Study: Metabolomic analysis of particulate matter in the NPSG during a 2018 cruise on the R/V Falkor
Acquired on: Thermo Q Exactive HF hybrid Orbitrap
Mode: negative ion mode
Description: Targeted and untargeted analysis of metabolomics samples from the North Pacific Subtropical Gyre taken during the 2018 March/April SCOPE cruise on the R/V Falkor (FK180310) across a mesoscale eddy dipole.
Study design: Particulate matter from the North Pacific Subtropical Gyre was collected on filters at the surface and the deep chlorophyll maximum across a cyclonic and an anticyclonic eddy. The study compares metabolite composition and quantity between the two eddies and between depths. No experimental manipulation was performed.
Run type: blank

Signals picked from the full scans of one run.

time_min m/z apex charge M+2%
20.54 802.740 2.5e6 - -
20.54 145.983 2.4e6 - -
20.54 877.708 2.4e6 - -
20.54 633.295 2.1e6 1 -
20.54 760.751 1.7e6 - -
20.54 838.058 1.7e6 - -
20.54 792.242 1.5e6 2 -
20.54 860.047 1.1e6 - -
20.54 825.228 1.1e6 - -
20.54 719.097 1.0e6 - -
20.54 549.319 8.6e5 - -
20.55 400.868 1.4e8 - -
20.55 334.896 9.9e7 1 -
20.55 347.886 5.7e7 - -
20.55 367.882 5.6e7 - -
20.55 506.833 2.9e7 1 4
20.55 718.762 1.6e7 1 -
20.55 665.780 1.6e7 1 -
20.55 546.825 1.5e7 1 -
20.55 632.793 1.3e7 - -
20.55 401.370 5.7e6 - -
20.55 368.384 5.1e6 - -
20.55 844.722 3.5e6 - -
20.55 683.440 2.9e6 - -
20.55 666.282 2.9e6 2 -
20.55 719.264 2.2e6 2 -
20.55 749.762 1.1e6 - -
20.55 758.752 9.4e5 - -
20.55 683.775 8.9e5 3 -
20.57 100.984 3.5e7 - -
20.57 314.900 6.5e6 - -
20.57 601.803 3.0e6 - -
20.57 311.930 2.6e6 - -
20.57 686.277 2.2e6 - -
20.57 295.405 2.1e6 - -
20.57 442.867 1.1e6 - -
20.57 417.895 1.1e6 - -
20.57 727.756 9.9e5 - -
20.57 269.928 8.5e5 - -
20.58 579.811 1.2e7 - -
20.58 685.776 1.2e7 - -
20.58 590.816 1.3e6 - -
20.58 420.864 9.0e5 - -
20.58 864.718 8.6e5 - -
20.59 453.851 6.4e6 - -
20.59 732.093 2.6e6 - -
20.59 696.774 2.3e6 - -
20.59 652.790 2.2e6 - -
20.59 633.795 1.7e6 - -
20.59 813.733 1.6e6 - -
20.59 897.705 9.9e5 - -
20.61 772.246 1.5e6 - -
20.61 480.853 1.3e6 - -
20.62 271.938 2.9e6 - -
20.62 161.975 1.5e6 - -
20.62 674.772 1.2e6 - -
20.62 780.743 8.1e5 - -
20.64 377.902 1.7e6 - -
20.65 140.977 8.8e6 - -
20.65 165.973 1.2e6 - -
20.65 454.352 9.8e5 - -
20.67 559.815 1.7e7 1 -
20.67 312.914 9.6e6 - -
20.67 771.744 7.7e6 1 -
20.67 348.388 5.2e6 2 -
20.67 613.299 2.8e6 2 -
20.67 560.317 2.5e6 2 -
20.67 754.083 2.3e6 - -
20.67 205.965 1.8e6 - -
20.67 296.908 1.8e6 - -
20.67 686.778 1.3e6 - -
20.67 648.119 1.2e6 - -
20.67 832.714 1.2e6 - -
20.68 144.974 2.1e7 - -
20.68 184.967 8.0e6 1 -
20.68 96.987 4.8e6 - -
20.68 368.884 3.2e6 - -
20.68 707.768 2.0e6 - -
20.68 739.260 1.7e6 - -
20.68 643.797 1.2e6 - -
20.70 183.983 1.1e6 - -
20.71 145.051 1.0e6 - -
20.74 80.011 6.4e6 1 -
20.76 106.040 7.6e6 - -
20.76 83.024 3.2e6 - -
20.76 109.040 2.8e6 - -
20.76 230.936 2.0e6 - -
20.76 68.013 1.4e6 - -
20.76 65.013 9.9e5 - -
20.76 136.051 8.6e5 - -
20.76 122.035 8.6e5 - -
20.77 107.035 2.0e6 - -
20.77 91.029 1.5e6 - -
20.77 132.056 1.3e6 - -
20.77 134.035 1.0e6 - -
20.77 105.045 9.7e5 - -
20.77 120.056 9.6e5 - -
20.77 130.040 8.8e5 - -
20.77 148.051 8.7e5 - -
20.77 118.040 8.5e5 - -
20.77 131.035 8.5e5 - -
20.80 620.784 3.8e6 - -
20.80 60.983 9.9e5 - -
20.81 640.780 3.2e6 - -
20.81 746.746 2.1e6 1 -
20.84 164.963 1.1e6 - -
20.86 662.774 1.5e6 - -
20.86 724.087 9.4e5 - -
20.86 688.765 8.8e5 - -
20.87 587.798 2.7e6 1 -
20.87 726.749 2.5e6 - -
20.87 852.711 1.1e6 - -
20.92 96.987 4.3e6 - -
20.98 106.040 9.3e6 - -
20.98 83.024 4.9e6 - -
20.98 109.040 3.2e6 - -
20.98 68.013 2.5e6 - -
20.98 65.013 1.3e6 - -
20.98 145.051 1.1e6 - -
20.98 82.029 1.1e6 - -
20.98 136.051 1.1e6 - -
20.98 92.024 1.0e6 - -
20.98 163.062 9.6e5 - -
20.98 107.024 8.5e5 - -
20.99 673.767 4.1e6 - -
20.99 567.802 3.2e6 - -
20.99 693.763 3.1e6 1 -
20.99 799.727 1.3e6 - -
21.01 779.731 1.7e6 - -
21.01 609.789 1.2e6 - -
21.01 556.805 1.2e6 1 -
21.03 417.856 1.2e6 - -
21.03 450.841 1.2e6 - -
21.05 409.854 1.4e6 - -
21.05 376.870 9.9e5 - -
21.05 60.983 9.8e5 - -
21.05 534.816 9.1e5 1 -
21.08 701.750 1.4e6 1 -
21.08 470.838 1.0e6 - -
21.11 575.789 1.3e6 - -
21.11 356.375 9.2e5 - -
21.11 754.732 8.3e5 1 -
21.12 408.855 1.3e7 - -
21.12 355.873 1.0e7 1 -
21.12 375.869 8.7e6 - -
21.12 628.771 6.3e6 - -
21.12 840.700 4.0e6 1 -
21.12 734.736 2.3e6 - -
21.12 461.838 2.0e6 - -
21.12 681.753 1.5e6 1 -
21.12 648.767 1.4e6 - -
21.12 595.785 1.2e6 - -
21.12 668.764 9.9e5 - -
21.14 409.357 1.4e6 - -
21.15 106.040 7.7e6 - -
21.15 107.035 2.4e6 - -
21.15 132.056 1.5e6 - -
21.15 134.035 1.0e6 - -
21.17 96.987 3.6e6 - -
21.17 246.904 1.3e6 - -
21.17 302.891 1.0e6 - -
21.18 182.931 2.5e6 - -
21.18 160.949 2.0e6 - -
21.18 472.809 1.9e6 - -
21.18 383.857 1.8e6 1 -
21.18 856.674 9.3e5 - -
21.18 750.710 8.8e5 - -
21.20 416.842 2.0e7 1 7
21.20 310.878 1.8e7 1 7
21.20 244.906 1.8e7 - -
21.20 350.870 1.7e7 1 -
21.20 204.913 1.5e7 1 7
21.20 456.835 1.0e7 1 10
21.20 522.807 7.1e6 - -
21.20 562.799 4.1e6 - -
21.20 432.816 2.7e6 - -
21.20 363.860 2.4e6 1 -
21.20 538.781 2.1e6 - -
21.20 503.823 1.5e6 - -
21.20 397.858 1.4e6 2 -
21.20 469.825 1.1e6 - -
21.20 523.820 9.9e5 - -
21.21 138.941 4.0e6 - -
21.21 116.958 2.9e6 - -
21.21 326.852 2.3e6 - -
21.21 500.826 1.5e6 - -
21.21 220.887 1.1e6 - -
21.21 424.830 9.0e5 - -
21.21 72.968 8.2e5 - -
21.23 178.933 6.1e6 - -
21.23 366.844 2.4e6 - -
21.23 344.877 1.3e6 - -
21.23 284.898 1.1e6 - -
21.23 578.773 1.1e6 - -
21.23 288.896 1.1e6 - -
21.23 148.051 9.2e5 - -
21.24 260.880 1.5e6 - -
21.24 644.745 1.3e6 - -
21.28 352.868 1.2e6 - -
21.30 96.987 3.4e6 - -
21.30 364.873 1.8e6 - -
21.30 60.983 1.0e6 - -
21.30 405.846 8.3e5 - -
21.33 434.841 9.0e5 - -
21.40 311.891 8.3e5 - -
21.45 312.902 2.3e6 1 -
21.45 328.878 9.6e5 - -
21.46 286.923 1.4e6 - -
21.46 222.915 9.2e5 - -
21.51 180.957 3.8e6 - -
21.51 246.930 3.7e6 - -
21.51 74.993 2.0e6 - -
21.51 140.965 2.0e6 - -
21.51 90.970 1.2e6 - -
21.51 60.983 1.0e6 - -
21.51 156.942 8.7e5 - -
21.51 262.908 8.6e5 - -
